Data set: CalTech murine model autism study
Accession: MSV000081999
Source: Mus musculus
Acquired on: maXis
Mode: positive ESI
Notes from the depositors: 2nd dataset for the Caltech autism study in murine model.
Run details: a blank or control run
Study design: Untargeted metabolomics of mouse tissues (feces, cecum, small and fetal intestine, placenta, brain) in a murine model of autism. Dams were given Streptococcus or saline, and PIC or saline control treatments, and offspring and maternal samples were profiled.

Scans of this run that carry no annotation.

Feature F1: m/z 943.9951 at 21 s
132.983:77 224.941:67 275.016:81 314.836:84 451.948:88 589.084:109 632.889:112 640.799:88 727.258:74 768.650:74 774.579:53 780.211:60 812.968:46 819.235:70 820.575:84 824.979:77 943.991:999

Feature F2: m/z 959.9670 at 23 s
295.238:92 337.072:106 339.933:106 351.920:92 412.466:139 458.965:125 598.880:116 648.779:97 657.947:106 707.768:120 727.158:120 734.659:139 786.893:97 921.914:157 922.025:347 926.637:111 958.029:120 959.966:999

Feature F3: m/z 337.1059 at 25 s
107.071:84 151.978:60 161.058:64 209.968:127 221.035:92 222.945:119 244.859:123 247.993:107 262.962:80 293.974:143 297.905:119 300.840:60 335.183:80 335.226:44 337.104:999

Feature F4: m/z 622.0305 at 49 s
145.034:33 203.977:27 206.117:41 210.924:32 227.989:31 247.937:41 250.213:26 252.927:27 308.930:26 331.953:43 349.952:26 351.964:27 391.964:37 413.973:79 477.984:46 540.009:104 558.012:44 622.026:999

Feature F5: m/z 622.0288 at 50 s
152.054:32 247.883:37 265.911:32 267.937:27 274.940:33 287.953:34 289.942:39 305.995:30 331.966:42 440.857:34 477.986:48 478.982:36 490.905:36 529.335:46 540.001:124 559.019:30 590.779:33 622.031:999

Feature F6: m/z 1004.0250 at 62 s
416.475:62 419.936:68 451.722:107 469.885:48 528.182:83 528.680:95 758.748:54 845.755:51 847.520:68 881.084:51 886.835:62 917.759:48 922.011:110 942.880:92 943.901:74 943.994:999 944.995:250 946.052:80

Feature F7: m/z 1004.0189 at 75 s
86.905:81 267.944:103 472.478:92 479.547:111 492.952:96 501.004:88 621.906:74 693.896:85 733.187:81 791.787:77 807.565:92 861.594:92 861.771:81 867.072:81 879.967:77 888.718:85 943.993:999 944.979:225

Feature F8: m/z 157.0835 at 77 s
97.064:103 111.950:99 116.979:99 128.949:99 134.025:184 140.959:51 157.083:999

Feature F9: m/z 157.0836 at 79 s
95.974:59 111.968:66 135.919:49 136.994:73 140.994:32 157.083:999

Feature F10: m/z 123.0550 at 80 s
79.013:95 99.948:81 100.032:124 113.959:60 123.053:999

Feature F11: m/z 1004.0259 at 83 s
259.922:67 470.886:67 557.786:97 605.754:75 609.296:93 694.880:63 737.372:82 782.847:60 808.123:60 808.921:67 866.590:112 882.853:52 917.020:67 927.428:63 943.718:89 943.994:999 944.988:127 966.921:71

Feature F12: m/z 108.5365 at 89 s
87.004:310 97.531:58 97.846:61 98.512:999 99.765:52 104.522:72 105.016:61

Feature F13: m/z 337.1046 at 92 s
150.981:57 167.019:68 210.919:63 235.041:48 237.949:122 242.942:48 244.868:51 250.938:68 264.935:54 282.925:63 298.149:94 310.942:65 313.013:60 331.218:51 335.173:125 337.106:999

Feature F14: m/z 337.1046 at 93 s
132.986:89 179.061:114 230.969:68 234.994:135 238.914:178 254.996:102 259.015:102 286.979:93 292.957:102 293.097:93 293.921:80 295.807:76 308.924:106 311.967:89 318.883:148 320.301:80 326.961:85 337.107:999

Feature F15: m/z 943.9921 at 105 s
395.288:93 437.096:130 442.101:135 478.940:74 498.831:84 573.926:139 611.895:88 627.247:130 628.701:177 642.856:79 702.762:107 762.854:195 764.863:98 785.820:102 823.989:84 885.956:84 941.012:153 943.993:999

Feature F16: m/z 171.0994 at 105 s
84.961:115 119.000:92 130.004:147 131.930:101 146.998:249 148.020:166 155.976:110 171.099:999

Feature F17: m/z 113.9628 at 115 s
108.960:97 111.993:201 113.964:999

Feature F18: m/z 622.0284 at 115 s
245.930:40 274.939:33 287.949:29 327.952:31 329.939:32 347.206:28 351.956:35 372.955:27 373.968:29 393.968:38 414.984:28 415.975:52 455.986:33 475.980:55 498.992:41 540.010:142 560.013:31 622.029:999

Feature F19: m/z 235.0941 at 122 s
164.981:78 169.928:106 192.968:96 213.905:103 216.974:64 229.996:106 235.094:999

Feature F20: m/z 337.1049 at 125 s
187.060:51 197.057:115 233.928:96 236.975:59 254.126:56 267.186:62 284.889:62 291.048:82 294.877:90 302.967:62 317.039:53 318.038:70 331.215:45 332.998:76 335.159:104 337.102:999

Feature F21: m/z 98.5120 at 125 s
86.005:444 87.002:999 96.006:833

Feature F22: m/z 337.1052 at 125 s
149.010:106 185.040:131 201.961:115 211.017:94 226.888:94 229.961:82 233.967:127 236.099:94 248.022:156 267.969:156 277.216:82 278.787:123 291.266:143 296.010:70 308.881:111 313.841:98 335.161:78 337.103:999

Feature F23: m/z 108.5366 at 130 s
86.006:999 86.988:492 87.004:886 90.948:225 96.009:774 99.013:239

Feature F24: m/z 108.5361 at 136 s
82.014:455 86.007:809 87.004:999 96.009:860

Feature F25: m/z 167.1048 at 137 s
74.964:54 84.960:246 125.982:20 134.021:47 142.976:41 143.001:35 143.972:41 144.000:156 144.976:44 149.019:61 151.097:60 162.008:239 163.013:41 167.105:999

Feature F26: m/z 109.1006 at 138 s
86.001:72 87.004:262 96.011:169 99.011:69 104.033:94 107.019:106 109.101:999

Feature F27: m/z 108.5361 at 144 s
87.004:375 90.925:375 90.949:375 95.012:531 96.009:999

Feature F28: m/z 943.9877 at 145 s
107.967:106 329.399:98 402.436:102 456.270:119 487.888:132 631.862:102 641.574:115 647.350:111 725.759:140 777.361:102 780.491:123 801.764:98 812.948:111 816.350:153 818.651:106 832.285:115 872.838:111 943.993:999

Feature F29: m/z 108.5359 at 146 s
87.002:356 89.507:88 89.580:104 97.516:76 98.512:999 99.017:95

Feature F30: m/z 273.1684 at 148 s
115.026:114 169.988:78 174.900:46 192.969:93 221.032:143 246.045:71 255.020:64 266.877:89 270.853:71 273.166:999

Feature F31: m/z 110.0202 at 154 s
87.005:999 88.021:211 96.009:697 98.017:312 99.013:522 99.946:174 106.010:358

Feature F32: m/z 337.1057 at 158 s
149.033:60 165.008:81 194.931:89 204.929:75 230.898:89 232.939:66 243.027:72 245.973:95 276.955:98 279.090:66 289.876:75 291.083:86 294.929:60 295.198:69 311.961:86 313.947:75 319.296:66 337.104:999

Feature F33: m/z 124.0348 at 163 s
80.051:999 84.959:718 102.972:562 113.033:874

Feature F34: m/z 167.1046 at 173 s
84.960:513 102.970:122 120.979:83 124.963:62 125.961:65 125.986:344 126.027:68 143.997:486 151.072:80 162.005:320 167.105:999

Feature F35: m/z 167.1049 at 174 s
84.960:871 102.970:136 125.986:498 128.023:105 135.980:105 138.993:222 144.000:319 146.021:124 162.011:229 163.985:113 167.104:999

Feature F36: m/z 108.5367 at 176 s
77.997:452 86.939:333 87.004:654 90.904:155 96.010:999 97.940:262

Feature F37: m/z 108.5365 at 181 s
77.997:211 86.008:281 87.004:999 95.996:140 96.010:219

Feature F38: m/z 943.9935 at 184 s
277.990:162 327.684:112 337.108:91 402.816:108 403.773:95 442.853:116 473.193:112 498.948:95 595.830:178 687.257:100 701.409:133 716.946:116 750.457:104 776.883:100 796.724:104 822.428:137 900.748:95 943.989:999

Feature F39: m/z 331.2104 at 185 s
105.032:64 112.920:69 132.972:53 149.063:61 159.032:78 184.986:67 191.968:75 201.995:69 213.003:53 244.887:58 286.093:61 289.961:58 292.903:97 308.027:89 311.991:117 329.194:214 329.232:55 331.209:999

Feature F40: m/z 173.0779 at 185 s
84.045:60 97.990:89 104.015:117 115.036:67 122.019:146 126.999:63 130.038:57 131.929:79 132.002:57 149.020:60 149.938:206 150.014:999 150.037:117 154.968:82 173.081:380

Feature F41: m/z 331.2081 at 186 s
149.059:143 150.064:90 157.005:86 172.001:120 183.050:75 231.021:86 271.204:79 290.998:113 301.008:124 307.100:79 311.968:98 313.098:105 315.130:105 323.973:154 324.144:90 329.141:83 329.193:383 331.210:999

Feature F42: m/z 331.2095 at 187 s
85.062:71 193.851:103 201.040:78 205.984:93 207.063:86 213.904:75 235.946:89 250.981:86 257.011:86 265.074:121 266.932:86 286.042:71 294.051:93 296.337:75 298.023:96 312.004:78 329.198:439 331.206:999

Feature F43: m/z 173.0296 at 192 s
97.946:92 108.914:84 115.038:55 131.925:151 132.003:155 149.014:67 149.938:88 150.014:999 159.002:122 167.951:126 173.030:84

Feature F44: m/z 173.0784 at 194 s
108.914:57 123.015:90 128.974:107 130.932:72 131.931:229 132.003:57 133.924:61 149.933:79 150.013:999 151.019:161 158.077:158 173.079:222

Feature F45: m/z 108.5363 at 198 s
76.327:102 87.004:147 96.006:139 98.466:135 98.511:999 105.014:119

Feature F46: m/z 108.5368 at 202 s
86.003:500 86.976:134 87.004:999 93.019:328 95.013:492 96.012:567 99.014:388 105.014:320 105.029:574

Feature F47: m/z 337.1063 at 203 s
127.041:196 186.980:140 203.929:83 205.018:135 207.049:122 248.051:122 256.001:92 260.959:87 261.047:96 263.123:105 295.986:96 299.082:144 305.017:83 314.869:83 320.288:87 334.900:109 335.170:166 337.102:999

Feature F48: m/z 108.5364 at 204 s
87.005:999 96.007:401 99.948:482 102.025:277

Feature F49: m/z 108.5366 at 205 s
82.994:563 87.001:999 93.961:535 96.011:506 99.014:295

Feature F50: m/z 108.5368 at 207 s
86.006:198 87.005:999 90.904:99 96.014:425 99.948:135

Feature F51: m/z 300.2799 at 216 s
80.949:79 85.102:92 105.032:111 140.145:213 149.131:56 191.024:62 196.989:102 205.040:72 213.018:62 219.993:98 235.158:85 237.952:72 245.067:82 254.009:75 259.822:59 261.001:62 277.088:49 300.277:999

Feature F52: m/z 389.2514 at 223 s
94.936:102 127.016:50 166.977:58 212.015:61 233.984:56 276.955:52 277.975:46 281.988:84 283.995:77 295.200:81 312.315:58 322.893:59 349.229:61 364.900:54 367.026:54 368.758:58 387.243:90 389.250:999

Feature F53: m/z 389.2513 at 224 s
149.028:54 222.003:57 226.926:47 230.989:64 293.028:84 294.978:109 300.905:74 322.898:52 328.923:54 328.963:87 329.092:84 330.993:77 338.986:52 342.277:96 345.748:67 349.271:52 357.005:72 389.247:999

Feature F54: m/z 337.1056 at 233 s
121.963:87 123.115:84 127.993:73 179.909:112 180.931:66 198.179:108 230.033:77 240.029:115 256.978:84 270.298:101 292.937:77 310.967:77 319.279:87 320.250:70 330.019:94 331.214:140 335.162:91 337.108:999

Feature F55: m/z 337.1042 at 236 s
117.078:154 168.965:81 175.131:103 182.977:88 195.032:84 218.919:77 226.915:103 263.012:84 277.022:114 287.026:81 293.955:95 305.000:88 307.977:118 314.177:121 315.065:173 322.184:84 335.322:84 337.109:999

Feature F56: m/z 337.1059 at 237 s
194.913:81 195.010:136 198.034:158 200.937:58 219.867:97 235.001:97 256.990:81 263.061:61 271.009:65 277.134:68 286.987:65 292.995:78 297.896:61 299.203:71 308.890:107 309.090:107 313.046:68 337.105:999

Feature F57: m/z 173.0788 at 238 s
83.020:85 87.045:102 102.969:92 115.038:81 122.018:81 130.997:88 131.014:81 131.931:81 131.999:120 132.048:102 132.903:81 136.928:113 143.976:85 149.941:88 149.995:191 150.016:999 167.971:99 173.079:466

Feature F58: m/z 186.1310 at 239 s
77.005:183 115.065:207 128.950:168 144.992:137 145.052:152 147.983:125 158.019:117 161.970:234 162.010:137 163.001:109 163.089:109 163.115:999 163.942:176 181.019:121 181.109:137 181.951:187 183.017:109 186.134:659

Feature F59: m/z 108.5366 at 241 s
87.005:80 92.774:131 96.008:102 96.533:106 97.516:483 98.511:999 99.511:80 103.992:86

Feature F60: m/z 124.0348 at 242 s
80.047:619 84.958:999 105.020:762 124.033:571

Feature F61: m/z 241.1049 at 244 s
110.969:58 134.055:71 146.997:81 176.974:103 180.078:106 200.875:68 206.990:103 214.019:87 218.127:103 218.956:110 234.892:126 239.143:35 241.105:999

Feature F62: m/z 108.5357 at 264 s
77.017:488 87.004:333 90.905:226 93.058:274 95.012:404 96.009:999 97.006:297 99.011:380 99.952:190

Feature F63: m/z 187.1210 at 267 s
114.968:59 130.831:58 131.000:29 142.071:70 153.952:31 156.064:33 157.999:45 163.086:51 163.942:85 165.073:174 165.990:43 166.085:31 167.018:33 174.048:29 174.999:73 181.010:82 181.975:45 187.123:999

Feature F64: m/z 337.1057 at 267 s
119.990:81 130.936:53 131.002:56 150.965:56 174.987:66 180.021:97 194.935:66 199.945:71 205.083:69 221.067:79 221.966:69 235.910:86 246.983:81 249.954:79 273.125:56 299.016:56 317.846:79 337.103:999

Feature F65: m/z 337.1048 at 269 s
149.020:62 149.944:75 174.954:72 189.005:72 206.926:108 218.920:72 231.003:111 239.992:69 243.966:46 248.102:36 249.136:85 256.907:59 278.880:111 299.026:65 320.287:65 331.211:56 335.214:43 337.106:999

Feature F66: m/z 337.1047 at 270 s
92.058:96 138.967:110 149.016:110 165.005:150 203.020:105 220.985:150 254.990:114 261.972:146 264.909:91 273.987:150 299.988:137 302.959:114 304.049:110 310.930:128 312.818:100 332.031:110 335.132:96 337.106:999

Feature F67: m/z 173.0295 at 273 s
126.973:78 131.917:69 132.001:78 132.930:97 134.937:51 149.025:152 149.943:276 150.015:999 150.038:157 151.020:83 151.938:83 154.965:101 155.977:161 167.946:110

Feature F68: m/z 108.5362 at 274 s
77.996:246 79.018:146 87.002:999 100.029:215

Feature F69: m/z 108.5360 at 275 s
87.002:999 94.010:345 96.010:797 104.906:309

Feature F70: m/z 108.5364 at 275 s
87.005:999 90.906:156 96.010:852 107.019:312

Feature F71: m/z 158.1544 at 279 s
76.927:75 90.948:50 106.993:122 115.955:47 125.001:64 133.848:36 133.971:58 134.128:45 141.005:56 143.019:95 146.962:39 149.006:53 151.977:61 152.998:67 153.955:67 158.151:999

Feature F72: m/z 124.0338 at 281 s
78.033:599 108.016:999 110.097:500

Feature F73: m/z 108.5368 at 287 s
86.009:545 87.005:999 90.902:386 95.968:749 99.016:295

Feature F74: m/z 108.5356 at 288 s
87.005:575 95.012:908 96.011:969 99.015:999
